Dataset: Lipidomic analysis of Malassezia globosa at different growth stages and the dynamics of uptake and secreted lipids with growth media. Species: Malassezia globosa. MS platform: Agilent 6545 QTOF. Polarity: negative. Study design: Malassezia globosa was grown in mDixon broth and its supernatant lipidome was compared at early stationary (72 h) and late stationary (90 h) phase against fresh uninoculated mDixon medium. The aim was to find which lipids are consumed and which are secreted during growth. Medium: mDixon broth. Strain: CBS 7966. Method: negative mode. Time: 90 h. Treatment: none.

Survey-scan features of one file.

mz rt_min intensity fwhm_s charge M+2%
763.602 26.83 8.6e2 1 - -
472.315 26.84 1.6e3 26 - -
460.334 26.84 9.2e2 4 - -
657.395 26.85 1.0e3 7 - -
129.976 26.85 9.4e2 5 - -
414.312 26.86 1.2e3 10 - -
471.334 26.86 1.0e3 10 - -
233.010 26.86 1.2e3 12 - -
446.320 26.89 1.3e3 24 - -
543.316 26.89 9.9e2 14 - -
335.013 26.90 1.3e3 9 - -
134.894 26.91 1.9e3 9 - -
113.003 26.91 1.6e3 9 - -
558.317 26.91 1.2e3 11 - -
265.149 26.91 1.2e3 12 - -
418.323 26.92 1.1e3 3 - -
158.976 26.92 1.3e3 4 - -
136.892 26.92 1.2e3 4 - -
502.322 26.92 8.7e2 11 - -
102.005 26.93 1.1e3 6 - -
139.007 26.93 1.8e3 18 - -
501.308 26.93 1.7e3 8 - -
559.313 26.93 1.0e3 5 - -
573.309 26.95 1.1e3 5 - -
418.326 26.95 1.1e3 13 - -
116.921 26.95 1.0e3 3 - -
337.206 26.95 1.8e3 19 1 -
163.004 26.95 1.2e3 11 - -
430.307 26.95 9.5e2 18 - -
201.057 26.96 9.9e2 2 - -
460.333 26.96 1.1e3 3 - -
186.956 26.97 1.0e3 11 - -
309.174 26.98 9.4e2 11 - -
490.316 26.99 1.7e3 7 - -
769.622 26.99 1.2e3 14 - -
191.016 26.99 1.1e3 6 - -
825.630 27.00 1.7e3 11 1 -
415.308 27.00 1.6e3 2 - -
133.923 27.00 1.2e3 13 - -
500.310 27.01 9.3e2 13 - -
443.320 27.01 9.7e2 5 - -
100.933 27.01 8.9e2 2 - -
824.633 27.02 1.1e3 12 - -
491.321 27.02 1.0e3 6 - -
515.348 27.02 9.5e2 3 - -
255.234 27.02 9.0e2 3 - -
415.320 27.03 1.5e3 9 - -
415.306 27.06 1.3e3 2 - -
530.321 27.06 1.9e3 15 - -
179.035 27.06 9.4e2 6 - -
503.322 27.07 1.3e3 13 - -
515.356 27.07 9.1e2 2 - -
112.007 27.08 1.2e3 7 - -
162.008 27.08 1.0e3 3 - -
113.926 27.08 9.5e2 4 - -
501.325 27.08 8.9e2 5 - -
490.320 27.08 1.8e3 7 - -
557.370 27.08 1.4e3 16 - -
175.873 27.09 9.8e2 17 - -
506.320 27.09 9.1e2 11 - -
513.329 27.10 1.6e3 12 - -
532.320 27.10 1.5e3 20 - -
556.373 27.10 1.2e3 16 - -
517.321 27.10 1.9e3 21 - -
428.307 27.11 1.4e3 15 - -
491.321 27.11 1.1e3 5 1 -
1033.909 27.11 1.0e3 4 - -
559.328 27.12 1.5e3 20 - -
142.924 27.12 1.3e3 6 - -
247.061 27.12 1.2e3 25 - -
145.897 27.12 1.1e3 6 - -
533.315 27.12 1.1e3 14 - -
118.996 27.12 1.1e3 6 - -
156.014 27.12 1.1e3 3 - -
233.029 27.12 9.2e2 6 - -
200.059 27.12 8.6e2 3 - -
475.308 27.13 1.4e3 15 - -
173.010 27.13 9.8e2 12 - -
162.007 27.13 8.4e2 1 - -
518.321 27.13 9.8e2 11 - -
558.332 27.15 1.2e3 18 - -
116.920 27.15 1.0e3 9 - -
502.324 27.15 1.2e3 8 - -
443.318 27.15 1.1e3 2 - -
533.324 27.16 8.7e2 2 - -
529.322 27.16 9.6e2 19 - -
218.928 27.17 1.8e3 4 - -
505.318 27.17 1.8e3 10 - -
463.321 27.17 1.2e3 7 - -
504.321 27.17 1.4e3 4 - -
129.002 27.17 1.1e3 5 - -
190.019 27.18 1.2e3 10 - -
141.928 27.18 8.6e2 5 - -
246.065 27.18 1.3e3 5 - -
284.271 27.19 9.3e2 3 - -
107.013 27.20 1.1e3 2 - -
201.055 27.21 1.2e3 4 - -
236.022 27.21 9.7e2 11 - -
533.315 27.21 9.6e2 5 - -
119.025 27.21 1.1e3 4 - -
